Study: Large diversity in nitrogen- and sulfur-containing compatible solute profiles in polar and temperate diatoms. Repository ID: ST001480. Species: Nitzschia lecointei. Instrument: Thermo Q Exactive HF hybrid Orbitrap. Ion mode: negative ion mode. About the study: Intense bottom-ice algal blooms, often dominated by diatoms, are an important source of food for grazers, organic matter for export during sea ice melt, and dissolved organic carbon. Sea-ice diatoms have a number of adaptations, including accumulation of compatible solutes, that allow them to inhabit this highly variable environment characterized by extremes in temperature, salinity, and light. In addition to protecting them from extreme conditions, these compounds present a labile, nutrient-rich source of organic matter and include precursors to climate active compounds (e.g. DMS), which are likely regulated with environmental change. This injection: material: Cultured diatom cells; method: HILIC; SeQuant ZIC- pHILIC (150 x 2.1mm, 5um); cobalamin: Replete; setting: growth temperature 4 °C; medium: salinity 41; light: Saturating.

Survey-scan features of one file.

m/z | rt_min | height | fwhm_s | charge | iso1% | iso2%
61.006 | 17.94 | 2.2e5 | 7 | - | - | -
210.078 | 17.94 | 2.1e5 | 12 | - | - | -
150.030 | 17.94 | 1.6e5 | 13 | - | - | -
193.073 | 17.94 | 1.6e5 | 7 | - | - | -
116.933 | 17.94 | 9.7e4 | 9 | - | - | -
149.008 | 17.94 | 8.6e4 | 9 | - | - | -
96.969 | 17.95 | 1.7e5 | 49 | - | - | -
214.080 | 17.95 | 1.4e5 | 24 | - | - | -
66.009 | 17.97 | 5.8e5 | 13 | - | - | -
139.050 | 17.97 | 2.0e5 | 24 | - | - | -
204.089 | 17.97 | 1.9e5 | 8 | - | - | -
188.057 | 17.97 | 1.4e5 | 15 | - | - | -
161.083 | 17.97 | 1.3e5 | 15 | - | - | -
178.062 | 17.97 | 1.2e5 | 12 | - | - | -
145.097 | 17.98 | 4.1e5 | 27 | - | - | -
166.062 | 17.98 | 2.1e5 | 13 | - | - | -
228.089 | 17.98 | 1.3e5 | 10 | - | - | -
183.067 | 18.00 | 1.9e5 | 11 | - | - | -
120.019 | 18.00 | 1.8e5 | 14 | - | - | -
185.083 | 18.00 | 1.5e5 | 16 | - | - | -
191.057 | 18.00 | 1.4e5 | 13 | - | - | -
61.010 | 18.00 | 1.4e5 | 9 | - | - | -
64.000 | 18.00 | 1.4e5 | 10 | - | - | -
165.077 | 18.00 | 1.2e5 | 6 | - | - | -
89.023 | 18.00 | 1.1e5 | 10 | - | - | -
115.003 | 18.01 | 9.8e4 | 7 | - | - | -
73.028 | 18.03 | 1.5e5 | 10 | - | - | -
88.003 | 18.03 | 1.3e5 | 11 | - | - | -
127.050 | 18.03 | 1.1e5 | 5 | - | - | -
112.039 | 18.05 | 1.4e5 | 8 | - | - | -
151.050 | 18.05 | 1.3e5 | 7 | - | - | -
74.993 | 18.05 | 9.7e4 | 7 | - | - | -
171.012 | 18.05 | 9.6e4 | 17 | - | - | -
60.979 | 18.08 | 2.6e5 | 14 | - | - | -
138.019 | 18.08 | 1.5e5 | 42 | - | - | -
249.970 | 18.09 | 1.4e5 | 7 | - | - | -
196.935 | 18.11 | 1.4e5 | 8 | - | - | -
171.067 | 18.12 | 6.0e5 | 18 | - | - | -
216.089 | 18.12 | 2.1e5 | 24 | - | - | -
108.039 | 18.12 | 1.5e5 | 10 | - | - | -
110.024 | 18.12 | 1.4e5 | 24 | - | - | -
188.057 | 18.12 | 1.4e5 | 5 | - | - | -
203.057 | 18.12 | 1.1e5 | 8 | - | - | -
174.078 | 18.12 | 9.7e4 | 13 | - | - | -
65.997 | 18.14 | 4.9e5 | 5 | - | - | -
108.019 | 18.14 | 4.9e5 | 4 | - | - | -
172.062 | 18.14 | 3.5e5 | 22 | - | - | -
137.035 | 18.14 | 2.4e5 | 23 | - | - | -
140.046 | 18.14 | 2.2e5 | 13 | - | - | -
108.056 | 18.14 | 2.0e5 | 27 | - | - | -
115.075 | 18.14 | 1.4e5 | 60 | - | - | -
110.043 | 18.17 | 1.8e5 | 33 | - | - | -
190.918 | 18.21 | 1.6e5 | 76 | - | - | -
72.008 | 18.21 | 1.4e5 | 10 | - | - | -
141.001 | 18.21 | 1.2e5 | 14 | - | - | -
61.027 | 18.22 | 3.1e5 | 28 | - | - | -
61.005 | 18.22 | 2.1e5 | 19 | - | - | -
138.030 | 18.22 | 1.8e5 | 12 | - | - | -
111.008 | 18.22 | 1.1e5 | 8 | - | - | -
60.869 | 18.24 | 6.9e5 | 23 | - | - | -
110.035 | 18.24 | 5.6e5 | 5 | - | - | -
107.024 | 18.24 | 5.5e5 | 8 | - | - | -
90.009 | 18.24 | 5.4e5 | 5 | - | - | -
159.067 | 18.24 | 4.8e5 | 7 | - | - | -
108.019 | 18.24 | 4.7e5 | 5 | - | - | -
111.055 | 18.24 | 4.3e5 | 9 | - | - | -
162.067 | 18.24 | 4.2e5 | 7 | - | - | -
124.051 | 18.24 | 3.6e5 | 16 | - | - | -
119.024 | 18.24 | 3.5e5 | 5 | - | - | -
138.066 | 18.24 | 3.0e5 | 15 | - | - | -
202.073 | 18.24 | 2.9e5 | 6 | - | - | -
174.067 | 18.24 | 2.8e5 | 19 | - | - | -
152.046 | 18.24 | 2.8e5 | 15 | - | - | -
198.078 | 18.24 | 2.6e5 | 14 | - | - | -
60.967 | 18.24 | 2.6e5 | 14 | - | - | -
190.073 | 18.24 | 2.4e5 | 27 | - | - | -
227.542 | 18.24 | 2.1e5 | 28 | - | - | -
184.062 | 18.24 | 1.9e5 | 4 | - | - | -
127.050 | 18.24 | 1.8e5 | 19 | - | - | -
115.029 | 18.24 | 1.6e5 | 8 | - | - | -
151.062 | 18.24 | 1.4e5 | 11 | - | - | -
200.094 | 18.24 | 1.4e5 | 21 | - | - | -
225.089 | 18.24 | 1.2e5 | 5 | - | - | -
146.054 | 18.25 | 1.5e5 | 7 | - | - | -
154.061 | 18.25 | 1.3e5 | 9 | - | - | -
204.089 | 18.25 | 1.1e5 | 11 | - | - | -
138.019 | 18.25 | 1.0e5 | 9 | - | - | -
149.008 | 18.25 | 9.7e4 | 10 | - | - | -
73.028 | 18.27 | 1.8e5 | 8 | - | - | -
117.019 | 18.27 | 1.6e5 | 33 | - | - | -
296.883 | 18.27 | 1.0e5 | 10 | - | - | -
128.034 | 18.29 | 1.4e5 | 5 | - | - | -
224.906 | 18.29 | 9.6e4 | 14 | - | - | -
99.008 | 18.30 | 1.5e5 | 9 | - | - | -
226.054 | 18.32 | 2.4e5 | 44 | - | - | -
84.008 | 18.32 | 1.9e5 | 20 | - | - | -
91.021 | 18.32 | 1.2e5 | 10 | - | - | -
112.985 | 18.33 | 1.4e5 | 10 | - | - | -
72.992 | 18.35 | 1.6e5 | 11 | - | - | -
196.935 | 18.35 | 1.2e5 | 9 | - | - | -
